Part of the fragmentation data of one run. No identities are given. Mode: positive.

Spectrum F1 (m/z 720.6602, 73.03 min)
[
120.839	63
184.072	999
192.028	57
228.278	64
264.704	59
274.755	61
349.703	59
369.349	125
385.330	70
416.155	57
447.356	61
526.678	56
567.640	65
695.566	67
]

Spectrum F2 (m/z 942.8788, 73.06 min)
[
591.681	437
603.689	115
615.670	74
617.645	78
619.630	52
641.754	66
643.645	246
655.735	71
657.696	140
659.727	398
685.698	94
924.215	128
925.264	320
925.996	999
]

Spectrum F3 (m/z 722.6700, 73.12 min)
[
367.651	58
369.369	420
370.344	999
371.336	479
536.801	45
662.550	121
663.636	68
664.639	87
666.840	49
688.106	47
703.999	79
704.908	305
705.727	671
706.586	69
]

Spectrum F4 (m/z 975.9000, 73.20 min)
[
577.606	275
578.599	330
604.665	151
605.654	306
606.644	426
652.634	134
673.747	249
674.742	459
675.762	524
676.717	999
701.745	187
702.756	379
958.164	124
959.027	448
]

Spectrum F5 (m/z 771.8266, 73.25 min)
[
184.018	70
491.539	70
519.538	86
575.812	82
617.806	77
630.645	502
639.851	84
640.791	113
645.835	77
687.931	91
715.958	79
744.931	194
753.876	999
754.767	119
]

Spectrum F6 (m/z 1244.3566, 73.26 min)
[
296.329	101
324.360	91
352.391	174
590.655	70
608.667	999
618.687	73
636.698	985
]

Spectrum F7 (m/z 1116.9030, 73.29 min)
[
612.758	193
652.192	117
748.984	124
860.951	112
864.973	298
959.080	133
1047.258	123
1057.157	127
1061.236	110
1075.391	146
1089.408	163
1099.196	999
1100.078	294
1105.534	116
]

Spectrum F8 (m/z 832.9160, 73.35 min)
[
355.101	90
520.636	113
548.724	59
576.755	154
590.800	178
798.106	68
815.024	999
816.031	996
]

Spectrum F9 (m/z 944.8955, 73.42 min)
[
589.714	94
603.772	146
617.773	215
619.779	134
631.709	222
643.670	176
645.737	687
659.757	125
671.804	100
673.806	136
688.807	392
910.016	160
927.107	658
928.030	999
]

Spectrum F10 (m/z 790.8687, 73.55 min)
[
184.072	279
185.076	54
296.329	50
300.324	25
506.565	19
520.578	24
534.594	310
535.598	51
538.588	27
562.627	29
592.671	108
772.857	94
773.862	29
790.867	999
]

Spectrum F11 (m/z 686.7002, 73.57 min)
[
430.117	21
431.098	63
592.723	999
593.472	36
668.670	48
669.614	22
]

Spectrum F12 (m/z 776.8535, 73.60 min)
[
97.101	8
184.072	45
216.231	10
244.264	6
254.283	15
268.299	38
272.293	141
282.314	30
296.329	65
300.324	301
328.354	8
356.387	25
758.844	40
776.855	999
]

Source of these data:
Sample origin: Homo sapiens
MS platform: LTQ Orbitrap Velos
Sample: time: 48 h; treatment: icMERS-CoV infection; extract: MPLEx chloroform/methanol, lipid phase; method: lipidomics, positive mode, LC-MS/MS, LTQ Orbitrap Velos; material: primary human airway epithelial cells
Title: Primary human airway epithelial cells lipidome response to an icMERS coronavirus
